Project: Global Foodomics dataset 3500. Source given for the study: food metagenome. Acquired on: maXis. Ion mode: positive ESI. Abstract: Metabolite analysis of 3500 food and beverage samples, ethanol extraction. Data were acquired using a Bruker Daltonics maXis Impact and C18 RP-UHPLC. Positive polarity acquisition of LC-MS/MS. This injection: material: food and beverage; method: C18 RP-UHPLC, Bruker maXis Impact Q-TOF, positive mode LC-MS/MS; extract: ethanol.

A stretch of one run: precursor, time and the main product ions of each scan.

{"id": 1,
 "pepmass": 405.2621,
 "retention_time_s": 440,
 "mz": [283.2607,284.2686,293.1412,325.2039,344.1793,405.2611],
 "intensity": [13,5,4,6,4,100]}

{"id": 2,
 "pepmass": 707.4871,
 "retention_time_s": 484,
 "mz": [291.2299,707.4929],
 "intensity": [5,100]}

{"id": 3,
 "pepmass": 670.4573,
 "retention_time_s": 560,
 "mz": [505.3325,622.0231,667.3964,670.4551],
 "intensity": [6,5,6,100]}

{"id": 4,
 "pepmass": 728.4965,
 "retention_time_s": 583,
 "mz": [727.4734,728.4989],
 "intensity": [5,100]}

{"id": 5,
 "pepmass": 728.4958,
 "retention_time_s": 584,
 "mz": [447.2983,728.4954],
 "intensity": [6,100]}

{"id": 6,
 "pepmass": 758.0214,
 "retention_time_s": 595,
 "mz": [175.1323,184.0733,313.1987,389.2524,447.3069,505.3362,755.4312,756.4675,756.5035,758.0195],
 "intensity": [3,6,3,4,3,3,3,3,4,100]}

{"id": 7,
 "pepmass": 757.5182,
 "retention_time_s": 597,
 "mz": [117.0930,184.0736,447.2879,505.3309,563.3732,679.4572,755.4501,757.5184],
 "intensity": [8,4,3,3,3,3,3,100]}

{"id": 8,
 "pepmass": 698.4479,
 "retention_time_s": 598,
 "mz": [675.4371,698.4515],
 "intensity": [5,100]}

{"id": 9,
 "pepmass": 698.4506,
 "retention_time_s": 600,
 "mz": [227.1275,675.4379,675.9391,698.4500],
 "intensity": [6,5,7,100]}

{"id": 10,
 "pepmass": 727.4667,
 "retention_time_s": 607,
 "mz": [704.4711,704.9764,725.4956,727.4712],
 "intensity": [4,5,3,100]}

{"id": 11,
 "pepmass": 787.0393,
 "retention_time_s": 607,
 "mz": [157.1041,175.1335,184.0726,389.2485,447.2929,505.3331,563.3765,621.4163,785.5269,787.0411],
 "intensity": [2,3,4,2,4,3,2,2,10,100]}

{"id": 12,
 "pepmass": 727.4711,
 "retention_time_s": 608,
 "mz": [417.2425,475.2882,704.4656,705.4707,727.4719],
 "intensity": [3,4,5,3,100]}

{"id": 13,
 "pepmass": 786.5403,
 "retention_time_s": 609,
 "mz": [117.0926,157.1046,184.0745,186.1243,389.2436,447.2909,563.3715,621.4132,679.4772,737.4991,786.5389],
 "intensity": [3,2,3,4,2,3,2,3,3,2,100]}

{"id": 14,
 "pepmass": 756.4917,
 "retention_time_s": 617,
 "mz": [200.1198,417.2370,475.2848,649.4143,733.9838,756.4919],
 "intensity": [4,5,5,5,5,100]}

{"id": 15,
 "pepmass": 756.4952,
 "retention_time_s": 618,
 "mz": [146.9154,154.0804,533.3217,591.3708,733.4980,734.0056,734.5041,756.4933],
 "intensity": [4,4,4,5,9,3,4,100]}

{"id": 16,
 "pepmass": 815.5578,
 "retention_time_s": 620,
 "mz": [117.0902,157.0997,175.1314,186.1321,331.2100,389.2489,447.2894,505.3399,563.3707,621.4087,815.5593],
 "intensity": [4,2,2,2,2,2,3,3,3,2,100]}

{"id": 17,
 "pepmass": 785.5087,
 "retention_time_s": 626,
 "mz": [87.0445,184.0728,200.1294,284.8101,475.2804,533.3325,591.3766,762.5117,763.0058,785.5120],
 "intensity": [6,5,3,4,5,5,5,4,4,100]}

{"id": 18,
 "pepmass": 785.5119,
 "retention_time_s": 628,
 "mz": [87.0454,184.0722,475.2917,533.3293,591.3722,707.4554,763.0104,765.5001,785.5109],
 "intensity": [3,5,5,3,5,2,4,3,100]}

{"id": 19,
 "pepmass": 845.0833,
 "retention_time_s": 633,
 "mz": [117.0902,157.1050,175.1326,186.1219,233.1723,389.2485,447.2907,505.3353,563.3783,564.3840,621.4201,679.4570,680.4621,737.5031,795.5528,843.5130,843.5767,845.0823],
 "intensity": [2,3,5,2,2,3,2,5,4,2,5,4,2,3,2,4,10,100]}

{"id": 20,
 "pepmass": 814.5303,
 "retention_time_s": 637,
 "mz": [87.0442,200.1216,359.2111,417.2399,475.2882,533.3315,591.3759,592.3668,707.4303,765.4816,766.5000,791.5280,792.0421,812.0493,812.5334,814.5338],
 "intensity": [4,2,3,3,4,5,4,2,3,2,3,3,3,3,2,100]}

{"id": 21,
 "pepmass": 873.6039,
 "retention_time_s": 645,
 "mz": [117.0927,157.1043,157.1237,445.2726,447.2923,448.2899,505.3178,506.3398,563.3748,621.4125,679.4556,679.4865,795.5417,873.6025],
 "intensity": [2,2,2,2,3,2,3,2,3,3,2,2,2,100]}

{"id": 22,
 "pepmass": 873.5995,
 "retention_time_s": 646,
 "mz": [117.0889,157.1085,157.1209,186.1221,244.1670,389.2541,445.2702,447.2921,563.3807,621.4098,679.4619,795.5515,853.5774,873.6023],
 "intensity": [2,2,3,3,2,4,2,6,4,2,4,2,2,100]}

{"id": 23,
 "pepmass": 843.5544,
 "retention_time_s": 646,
 "mz": [87.0473,117.0901,157.1276,258.1638,418.2461,475.2860,476.3015,533.3260,591.3744,592.3733,707.4545,708.4593,765.5007,821.0386,823.5248,841.0870,843.5526],
 "intensity": [3,2,2,2,2,3,2,3,3,2,3,2,3,2,2,3,100]}

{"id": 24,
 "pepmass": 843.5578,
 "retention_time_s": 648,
 "mz": [87.0438,200.1208,203.1271,417.2508,475.2900,533.3315,591.3719,707.4572,765.4910,766.5129,821.0524,821.5501,823.5358,841.0895,843.5547],
 "intensity": [2,2,3,3,3,5,5,5,3,3,2,3,3,3,100]}

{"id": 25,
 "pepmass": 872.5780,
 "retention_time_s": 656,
 "mz": [87.0450,417.2441,475.2859,531.3174,533.3341,591.3650,592.3865,649.4184,650.4124,707.4485,765.4932,766.4814,823.5383,849.5697,870.1015,870.5891,872.5762],
 "intensity": [5,5,4,2,5,4,3,4,2,3,3,2,3,3,3,3,100]}

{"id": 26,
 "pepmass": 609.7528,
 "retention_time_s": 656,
 "mz": [607.4938,609.7455],
 "intensity": [4,100]}

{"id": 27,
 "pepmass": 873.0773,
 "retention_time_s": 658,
 "mz": [87.0428,117.0910,200.1194,417.2453,475.2906,533.3279,591.3726,649.4200,650.4086,707.4634,765.5098,823.5226,850.5671,870.0905,870.6006,873.0784],
 "intensity": [3,3,5,4,4,3,5,5,2,2,3,3,3,2,3,100]}

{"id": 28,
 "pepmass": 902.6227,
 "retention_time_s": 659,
 "mz": [157.1065,175.1339,447.2932,505.3346,737.4980,795.5520,902.6233],
 "intensity": [3,3,3,3,3,3,100]}

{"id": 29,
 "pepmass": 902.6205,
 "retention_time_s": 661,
 "mz": [157.1040,175.1335,505.3401,563.3746,679.4628,680.4549,737.5100,795.5455,902.6218],
 "intensity": [3,4,3,3,5,3,3,3,100]}

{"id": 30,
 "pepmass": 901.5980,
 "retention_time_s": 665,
 "mz": [87.0442,99.0795,157.1204,359.2069,417.2488,475.2842,476.2933,533.3263,591.3762,649.4202,650.4161,707.4615,708.4512,765.4913,881.5732,899.1212,899.5933,899.6451,901.5971],
 "intensity": [2,2,3,2,5,4,2,3,4,3,3,4,2,4,2,2,2,3,100]}

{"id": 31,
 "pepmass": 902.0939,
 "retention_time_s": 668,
 "mz": [157.1001,157.1243,200.1189,203.1279,206.1414,229.1432,261.1726,417.2471,418.2436,475.2807,533.3264,534.3409,591.3662,649.4132,650.3975,707.4651,765.4935,766.4949,823.5473,899.6155,902.0988],
 "intensity": [2,2,2,2,2,2,2,2,2,2,3,2,2,4,2,3,3,2,2,2,100]}

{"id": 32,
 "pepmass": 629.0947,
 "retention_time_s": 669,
 "mz": [389.2496,438.2854,447.2992,585.5389,629.0922],
 "intensity": [5,5,4,5,100]}

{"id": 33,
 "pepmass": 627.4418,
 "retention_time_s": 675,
 "mz": [176.0662,190.8990,389.2502,390.2548,409.2726,438.2826,447.2950,505.3383,563.3758,621.4161,624.0309,624.3826,625.0385,625.3188,625.3920,625.4949],
 "intensity": [14,11,18,12,18,12,13,13,11,11,100,17,17,11,14,11]}

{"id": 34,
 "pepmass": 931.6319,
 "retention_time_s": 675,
 "mz": [99.0796,157.1187,235.1641,417.2466,447.2941,505.3255,533.3350,563.3645,591.3641,649.4050,650.4080,679.4681,707.4470,737.5064,765.4946,823.5352,928.1384,928.6203,929.1497,930.0651,931.6330],
 "intensity": [4,4,2,3,3,3,3,3,4,3,3,2,5,2,3,3,4,3,4,2,100]}

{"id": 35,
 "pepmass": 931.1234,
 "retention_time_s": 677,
 "mz": [87.0441,200.1233,475.2852,533.3296,591.3743,649.4061,650.4107,707.4454,708.4630,737.4994,765.4952,795.5306,823.5405,881.5858,882.5809,907.5925,928.6545,929.1389,931.1168],
 "intensity": [2,3,4,2,4,3,2,3,2,2,3,2,3,3,2,2,3,2,100]}

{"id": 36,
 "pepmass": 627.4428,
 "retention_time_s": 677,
 "mz": [389.2544,394.2495,612.7293,624.0325,624.3751,625.0448,625.4037],
 "intensity": [24,21,34,100,52,27,23]}

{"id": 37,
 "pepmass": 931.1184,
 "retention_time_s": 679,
 "mz": [200.1202,359.2098,533.3317,591.3670,592.3665,649.4206,707.4643,708.4661,765.5078,823.5400,881.5903,929.1353,931.1212],
 "intensity": [2,2,3,2,2,2,4,3,3,2,2,4,100]}

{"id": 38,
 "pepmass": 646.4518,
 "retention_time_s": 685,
 "mz": [175.1368,233.1789,313.2002,351.2266,389.2526,438.2975,447.2890,467.3127,496.8347,621.3922,632.0883],
 "intensity": [57,67,72,58,100,57,70,87,84,74,56]}

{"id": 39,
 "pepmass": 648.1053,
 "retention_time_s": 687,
 "mz": [81.0327,82.9446,135.0040,351.2238,380.2410,389.2503,410.2649,438.2871,447.2887,467.3110,496.3274,505.3395,525.3498,554.3624,563.3720,621.4210,632.4331,648.1039],
 "intensity": [2,1,2,1,2,3,1,2,2,2,2,2,3,2,2,1,3,100]}

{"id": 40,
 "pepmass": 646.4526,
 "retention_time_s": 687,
 "mz": [186.1218,380.7449,394.2420,409.2730,438.2856,447.2912,481.3074,563.3790,621.4305,632.4155],
 "intensity": [88,63,68,68,78,100,63,69,68,77]}

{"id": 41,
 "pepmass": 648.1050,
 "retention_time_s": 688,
 "mz": [99.0764,117.0912,175.1309,380.2510,389.2541,394.2461,438.2887,438.7861,458.3153,467.3047,481.3071,503.3184,505.3369,525.3576,563.3755,621.4205,622.4290,632.0898,632.4261,648.1051],
 "intensity": [2,1,1,1,3,1,2,3,1,1,2,1,2,2,1,2,1,2,2,100]}

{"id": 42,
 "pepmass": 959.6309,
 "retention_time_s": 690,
 "mz": [87.0434,117.0932,157.1204,200.1154,417.2481,447.2843,533.3257,591.3723,649.4078,707.4540,708.4591,765.4939,823.5251,881.5673,957.1547,959.6363],
 "intensity": [3,3,2,2,4,3,3,3,4,5,2,4,3,3,3,100]}

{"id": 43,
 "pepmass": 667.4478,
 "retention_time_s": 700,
 "mz": [87.0465,134.0186,371.2366,380.2477,389.2500,417.2443,447.2826,452.2939,467.8096,475.2898,496.3350,533.3312,649.4132,651.4358,651.7600,652.1057,652.4469,667.4495],
 "intensity": [2,3,2,4,3,2,2,2,3,2,2,2,2,3,5,3,3,100]}

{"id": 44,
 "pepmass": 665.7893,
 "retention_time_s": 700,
 "mz": [136.0596,158.9653,409.2726,417.2505,423.2734,438.2858,447.2810,467.2982,475.2895,481.3086,569.3802,621.4155,651.4303,651.7712,652.0934,663.4652],
 "intensity": [50,43,57,53,38,81,37,36,42,54,34,37,100,87,75,39]}

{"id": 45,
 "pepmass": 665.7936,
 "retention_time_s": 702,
 "mz": [134.0188,134.9959,136.0604,157.1033,365.2239,380.2432,447.2923,452.2778,475.2861,496.8283,510.3340,525.3457,563.3849,621.4064,651.4340,651.7753,652.1003,652.4453],
 "intensity": [43,35,79,45,38,46,58,38,62,38,39,36,36,50,100,70,41,36]}

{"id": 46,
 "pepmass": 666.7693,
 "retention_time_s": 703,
 "mz": [157.1177,158.9638,176.0672,186.1217,423.7672,438.2866,447.2913,475.2751,481.3065,496.3280,496.8282,510.3216,533.3318,563.3585,568.3724,591.3654,626.4254,651.4354,651.7684,652.0958,666.7701],
 "intensity": [3,3,2,4,2,5,3,3,2,5,2,5,4,2,3,3,3,3,3,4,100]}

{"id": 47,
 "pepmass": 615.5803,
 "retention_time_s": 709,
 "mz": [176.0646,615.5800],
 "intensity": [5,100]}

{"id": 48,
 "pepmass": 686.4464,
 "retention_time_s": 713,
 "mz": [452.2870,475.2919,505.3340,510.3251,667.7639,670.7859,671.1105,671.4507,683.4372,686.4508],
 "intensity": [3,3,3,4,3,6,8,4,8,100]}

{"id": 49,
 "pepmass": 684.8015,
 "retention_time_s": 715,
 "mz": [99.0806,162.0506,176.0651,475.2807,597.3857,670.7858,671.1153,671.4544],
 "intensity": [34,39,39,31,52,62,100,86]}

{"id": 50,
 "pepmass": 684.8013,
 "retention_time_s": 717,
 "mz": [162.0524,176.0660,409.2596,417.2421,452.2867,510.3337,559.5117,651.7753,670.7852,671.1134,672.1205],
 "intensity": [46,50,39,40,54,39,82,38,100,89,69]}

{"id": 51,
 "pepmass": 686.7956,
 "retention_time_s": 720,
 "mz": [226.9522,394.2473,417.2504,438.2979,475.2972,481.3134,559.5142,591.3713,670.7889,671.1134,671.4634,679.4522,683.4443,686.7990],
 "intensity": [2,2,2,4,2,2,3,2,3,3,2,2,2,100]}

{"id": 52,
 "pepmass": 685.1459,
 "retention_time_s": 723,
 "mz": [134.9985,176.0608,351.2232,368.9342,409.2654,438.2887,447.2846,467.3079,505.3231,525.3509,683.4285],
 "intensity": [85,68,87,46,48,63,55,100,54,44,92]}

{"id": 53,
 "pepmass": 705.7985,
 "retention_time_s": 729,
 "mz": [87.0448,135.0020,162.0547,176.0672,394.2460,423.2624,475.2810,481.3071,533.3267,539.8555,686.8022,687.1224,690.1199,690.4736,690.7935,705.7978],
 "intensity": [3,4,4,4,3,7,4,4,3,3,5,4,7,6,4,100]}

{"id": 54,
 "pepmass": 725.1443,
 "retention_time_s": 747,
 "mz": [135.0060,258.1671,452.2870,510.3269,510.8259,685.4401,706.1524,706.4823,709.4945,709.8127,725.1467],
 "intensity": [5,5,6,5,5,9,5,8,5,7,100]}

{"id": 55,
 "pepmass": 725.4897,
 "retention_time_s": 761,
 "mz": [176.0644,621.4266,661.5471,685.4291,725.4955],
 "intensity": [11,5,9,8,100]}

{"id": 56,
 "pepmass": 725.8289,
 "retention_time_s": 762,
 "mz": [135.0038,176.0663,380.2558,661.5442,685.4352,686.4503,725.8285],
 "intensity": [9,6,5,5,5,5,100]}
